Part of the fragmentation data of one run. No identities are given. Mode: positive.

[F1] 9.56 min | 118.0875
<moz>76.9385 94.9445 118.0867</moz>
<y>0.08 0.13 1.00</y>

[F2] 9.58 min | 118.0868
<moz>76.9339 118.0868</moz>
<y>0.09 1.00</y>

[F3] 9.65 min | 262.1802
<moz>80.9474 184.9328 189.0865 197.0059 198.8869 220.8417 221.0777 230.8840 238.8788 251.9221 256.8789 262.1819</moz>
<y>0.15 0.12 0.09 0.06 0.10 0.07 0.05 0.06 0.09 0.06 0.07 1.00</y>

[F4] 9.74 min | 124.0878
<moz>123.0556 123.0894 124.0432 124.0872</moz>
<y>0.12 0.06 0.12 1.00</y>

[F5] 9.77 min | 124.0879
<moz>83.0661 124.0876</moz>
<y>0.06 1.00</y>

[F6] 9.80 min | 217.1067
<moz>80.9494 90.9763 135.9315 176.9513 190.1457 194.9837 217.1061</moz>
<y>0.08 0.07 0.23 0.08 0.11 0.05 1.00</y>

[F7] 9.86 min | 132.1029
<moz>86.0979 93.0018 98.0056 100.0182 101.0123 110.0178 111.0206 115.9665 121.9683 132.1037</moz>
<y>1.00 0.09 0.14 0.18 0.09 0.06 0.11 0.04 0.05 0.55</y>

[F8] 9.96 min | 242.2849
<moz>83.0864 162.9110 169.0531 184.8851 186.9425 233.9022 242.2861</moz>
<y>0.07 0.10 0.09 0.08 0.05 0.09 1.00</y>

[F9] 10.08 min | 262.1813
<moz>147.9223 156.9863 197.0031 207.1415 218.1095 226.7735 238.8954 239.8960 262.1822</moz>
<y>0.15 0.14 0.14 0.20 0.13 0.16 0.30 0.15 1.00</y>

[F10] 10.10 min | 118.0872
<moz>76.9325 94.9423 118.0890</moz>
<y>0.05 0.05 1.00</y>

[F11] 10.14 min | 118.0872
<moz>76.9322 98.9463 118.0876</moz>
<y>0.07 0.05 1.00</y>

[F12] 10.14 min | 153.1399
<moz>120.9144 121.0220 153.1406</moz>
<y>0.04 0.10 1.00</y>

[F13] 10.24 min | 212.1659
<moz>142.0949 151.0708 193.0232 195.0871 195.2215 196.1300 212.1649</moz>
<y>0.06 0.07 0.07 0.10 0.07 0.07 1.00</y>

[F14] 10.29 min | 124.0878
<moz>123.0551 123.0924 124.0875 124.1120</moz>
<y>0.13 0.14 1.00 0.02</y>

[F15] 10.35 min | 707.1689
<moz>123.0465 224.0710 225.0391 299.0551 355.0699 357.0687 359.0291 371.1042 372.0997 373.1058 447.1200 590.7966 704.2159 707.1705</moz>
<y>0.03 0.05 0.04 0.06 0.06 0.09 0.03 0.04 0.09 0.13 0.11 0.03 0.05 1.00</y>

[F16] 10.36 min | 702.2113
<moz>223.0625 225.0471 297.0854 299.0631 355.0696 356.0718 359.0363 371.1078 372.1023 429.0927 445.1155 446.1217 698.4651 698.9432</moz>
<y>0.60 0.69 0.61 0.93 1.00 0.28 0.39 0.80 0.28 0.47 0.57 0.48 0.32 0.58</y>

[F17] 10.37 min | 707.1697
<moz>87.0426 266.9885 300.0613 355.0714 356.0729 357.0639 371.1018 372.1004 373.0945 431.0886 447.1090 448.1297 704.2178 707.1694</moz>
<y>0.07 0.06 0.05 0.10 0.05 0.06 0.10 0.08 0.10 0.11 0.10 0.06 0.07 1.00</y>

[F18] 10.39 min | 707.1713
<moz>87.0486 135.0040 137.1043 160.1140 263.0942 284.8176 285.8358 296.0196 341.0223 357.0638 405.0346 446.1336 705.4490 707.1682</moz>
<y>0.21 0.10 0.10 0.11 0.11 0.12 0.12 0.11 0.10 0.26 0.10 0.10 0.13 1.00</y>

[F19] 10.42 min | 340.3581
<moz>100.0773 132.9865 156.1429 162.9060 170.9687 175.0749 237.0932 278.8212 289.1962 292.8741 295.9804 337.9323 338.3329 340.3590</moz>
<y>0.04 0.06 0.05 0.06 0.04 0.05 0.06 0.07 0.07 0.05 0.04 0.05 0.18 1.00</y>

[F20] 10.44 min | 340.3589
<moz>96.9226 97.0640 128.1136 141.0906 169.9908 184.8925 191.1886 192.1961 200.2052 231.0554 249.1101 282.1695 338.3345 340.3576</moz>
<y>0.06 0.08 0.10 0.09 0.09 0.06 0.06 0.09 0.06 0.06 0.06 0.07 0.26 1.00</y>

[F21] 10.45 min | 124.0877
<moz>122.9249 123.0544 123.0918 123.1194 124.0871</moz>
<y>0.02 0.12 0.13 0.04 1.00</y>

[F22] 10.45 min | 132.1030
<moz>86.0954 88.0029 97.0105 111.0225 114.0823 115.9652 116.9743 120.0277 132.1031</moz>
<y>0.38 0.09 0.24 0.23 0.08 0.14 0.06 0.08 1.00</y>

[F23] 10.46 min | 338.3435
<moz>81.0722 159.0545 184.8905 186.8931 188.0753 198.1884 223.8201 243.8478 249.1432 296.3369 305.1261 309.8614 336.1418 338.3457</moz>
<y>0.14 0.13 0.10 0.10 0.16 0.11 0.18 0.14 0.10 0.13 0.10 0.15 0.11 1.00</y>

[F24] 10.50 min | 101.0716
<moz>76.9320 79.9993 98.0098 101.0725</moz>
<y>0.07 0.11 0.09 1.00</y>

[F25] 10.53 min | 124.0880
<moz>79.0527 124.0876</moz>
<y>0.05 1.00</y>

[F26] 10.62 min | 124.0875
<moz>116.9737 124.0875</moz>
<y>0.03 1.00</y>

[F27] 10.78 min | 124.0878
<moz>115.9657 124.0884</moz>
<y>0.04 1.00</y>

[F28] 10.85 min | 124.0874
<moz>122.9365 123.0573 123.0894 123.9660 124.0878 124.1161</moz>
<y>0.01 0.06 0.12 0.01 1.00 0.03</y>

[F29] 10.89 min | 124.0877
<moz>83.0584 124.0877</moz>
<y>0.03 1.00</y>

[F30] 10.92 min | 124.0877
<moz>83.0648 124.0881</moz>
<y>0.02 1.00</y>

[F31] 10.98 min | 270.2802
<moz>95.0840 121.1007 128.1177 141.9976 200.0989 226.2555 270.2821</moz>
<y>0.05 0.07 0.12 0.06 0.07 0.11 1.00</y>

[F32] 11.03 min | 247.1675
<moz>124.0865 125.0711 162.0165 165.1152 204.9861 206.1430 235.8939 247.1696</moz>
<y>1.00 0.11 0.09 0.05 0.09 0.11 0.06 0.72</y>

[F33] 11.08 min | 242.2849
<moz>85.1023 91.0157 98.0970 125.1312 142.1564 157.9281 162.9045 175.9762 176.9514 184.8903 201.1401 202.1630 235.8825 242.2864</moz>
<y>0.06 0.06 0.08 0.05 0.06 0.07 0.05 0.05 0.08 0.05 0.06 0.07 0.06 1.00</y>

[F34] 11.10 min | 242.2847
<moz>85.1005 182.8964 184.8923 198.9733 199.2218 224.1669</moz>
<y>0.37 0.36 1.00 0.95 0.27 0.28</y>

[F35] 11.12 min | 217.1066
<moz>84.0406 133.9275 153.9339 158.9684 176.9547 192.9623 198.9438 204.0502 215.0807 217.1054</moz>
<y>0.13 0.09 0.12 0.11 0.27 0.05 0.14 0.12 0.14 1.00</y>

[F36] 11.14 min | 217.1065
<moz>80.9459 133.9352 135.9207 151.9411 157.0754 171.9455 174.9575 176.9579 189.1129 217.1078</moz>
<y>0.10 0.07 0.06 0.18 0.08 0.06 0.07 0.06 0.07 1.00</y>

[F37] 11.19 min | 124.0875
<moz>82.0623 82.9440 91.0834 107.0604 124.0882</moz>
<y>0.02 0.01 0.01 0.01 1.00</y>

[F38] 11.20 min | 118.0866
<moz>116.9724 117.9591 117.9796 118.0869 118.1220</moz>
<y>0.16 0.20 0.03 1.00 0.12</y>

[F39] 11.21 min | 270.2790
<moz>80.9476 117.0443 124.0724 161.1120 184.8925 233.1873 240.1874 268.2626 270.2813</moz>
<y>0.06 0.12 0.11 0.08 0.11 0.07 0.12 0.06 1.00</y>

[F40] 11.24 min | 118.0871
<moz>76.9324 90.0423 92.9514 104.9397 118.0889</moz>
<y>0.05 0.09 0.07 0.06 1.00</y>

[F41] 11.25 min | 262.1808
<moz>145.0696 149.0853 176.0014 179.1105 191.8578 201.1050 205.1217 206.1172 210.8879 220.8636 244.0282 245.1523 251.9105 262.1823</moz>
<y>0.06 0.11 0.06 0.06 0.07 0.10 0.05 0.22 0.11 0.12 0.10 0.10 0.10 1.00</y>

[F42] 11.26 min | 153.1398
<moz>135.0265 150.9607 153.1403</moz>
<y>0.06 0.07 1.00</y>

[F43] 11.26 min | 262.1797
<moz>80.9479 90.9801 98.0952 116.9724 121.0656 135.0060 148.0860 149.0532 163.1245 184.8807 210.8973 256.8965 258.0213 262.1826</moz>
<y>0.20 0.08 0.09 0.09 0.07 0.09 0.07 0.11 0.10 0.07 0.14 0.14 0.09 1.00</y>

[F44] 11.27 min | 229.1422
<moz>135.1185 163.9584 182.1203 182.8900 183.1000 184.1674 184.8923 189.1192 229.1435</moz>
<y>0.12 0.07 0.09 0.08 0.09 0.06 0.09 0.11 1.00</y>

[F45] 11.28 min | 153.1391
<moz>110.0735 135.9243 153.1403</moz>
<y>0.05 0.05 1.00</y>

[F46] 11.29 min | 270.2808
<moz>80.9465 111.1161 135.0050 210.8968 213.1098 254.9582</moz>
<y>0.75 0.88 0.67 0.92 0.88 1.00</y>

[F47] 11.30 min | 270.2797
<moz>119.0889 135.0039 147.0661 148.0866 211.1731 226.2492 233.1180</moz>
<y>0.48 0.73 0.70 0.48 0.39 0.70 1.00</y>

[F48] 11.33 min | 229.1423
<moz>119.9787 120.0459 122.0701 163.9626 182.9605 184.1326 184.8842 204.9911 208.9254 211.1688 229.1442</moz>
<y>0.08 0.08 0.04 0.15 0.07 0.08 0.07 0.05 0.04 0.06 1.00</y>

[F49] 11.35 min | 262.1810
<moz>82.9467 157.1227 164.1108 189.0945 215.8847 217.0963 219.1096 220.1683 220.8688 233.8938 244.1225 253.9014 256.8891 262.1826</moz>
<y>0.06 0.09 0.06 0.12 0.05 0.07 0.05 0.05 0.08 0.14 0.06 0.06 0.05 1.00</y>

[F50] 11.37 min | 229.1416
<moz>80.9464 131.9635 148.0879 163.9686 172.1123 181.9777 186.0890 186.9839 187.0589 204.9872 211.1221 229.1404</moz>
<y>0.06 0.06 0.11 0.07 0.05 0.05 0.05 0.06 0.08 0.06 0.04 1.00</y>

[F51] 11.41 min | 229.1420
<moz>80.9461 83.0488 91.9808 119.0613 145.9581 149.0750 155.0667 189.1158 194.1635 210.1066 211.1314 215.1395 218.9764 229.1407</moz>
<y>0.06 0.05 0.05 0.04 0.06 0.05 0.03 0.03 0.04 0.05 0.05 0.05 0.05 1.00</y>

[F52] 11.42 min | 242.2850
<moz>80.9500 90.9765 116.9756 162.9104 182.8939 184.8854 199.2292 201.9173 242.2864</moz>
<y>0.07 0.09 0.10 0.08 0.10 0.18 0.13 0.07 1.00</y>

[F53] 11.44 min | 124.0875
<moz>118.9780 124.0865</moz>
<y>0.01 1.00</y>

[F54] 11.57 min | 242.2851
<moz>184.8914 185.8884 187.0123 199.2273 201.9928 228.8869 242.2867</moz>
<y>0.19 0.10 0.05 0.07 0.11 0.08 1.00</y>

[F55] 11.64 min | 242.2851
<moz>132.9643 133.9785 178.9599 199.2332 203.1092 213.9757 219.9703 228.8987 233.9008 240.2389 242.2869</moz>
<y>0.03 0.05 0.05 0.04 0.04 0.04 0.04 0.04 0.04 0.06 1.00</y>

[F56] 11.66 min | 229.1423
<moz>97.1033 112.1210 119.9788 149.0728 156.9789 163.9577 165.9647 175.0746 200.1250 203.1233 207.9944 210.8836 216.0239 229.1428</moz>
<y>0.09 0.10 0.08 0.08 0.07 0.14 0.14 0.10 0.07 0.08 0.06 0.05 0.06 1.00</y>

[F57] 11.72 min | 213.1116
<moz>130.0855 157.0593 170.1963 211.2302 213.1144</moz>
<y>0.49 0.06 0.06 0.05 1.00</y>

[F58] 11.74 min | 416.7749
<moz>80.9491 82.9457 163.9024 182.8622 184.8904 190.9041 237.1825 273.1695 288.0173 321.1438 373.1640 414.9999 415.1096 415.2629</moz>
<y>1.00 0.31 0.15 0.10 0.12 0.20 0.11 0.12 0.11 0.10 0.12 0.11 0.12 0.17</y>

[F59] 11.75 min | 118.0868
<moz>116.9710 117.0128 117.0707 117.1003 117.9606 118.0623 118.0878</moz>
<y>0.52 0.14 0.10 0.12 0.28 0.09 1.00</y>

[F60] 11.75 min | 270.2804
<moz>83.0862 85.1021 101.0724 111.0811 135.0005 138.0636 148.0857 158.8965 170.1289 195.1393 236.0396 251.0017 254.1754 270.2813</moz>
<y>0.09 0.06 0.08 0.08 0.09 0.07 0.09 0.06 0.08 0.09 0.06 0.07 0.07 1.00</y>

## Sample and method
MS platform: maXis
Run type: blank
Project: CalTech murine model autism study
MassIVE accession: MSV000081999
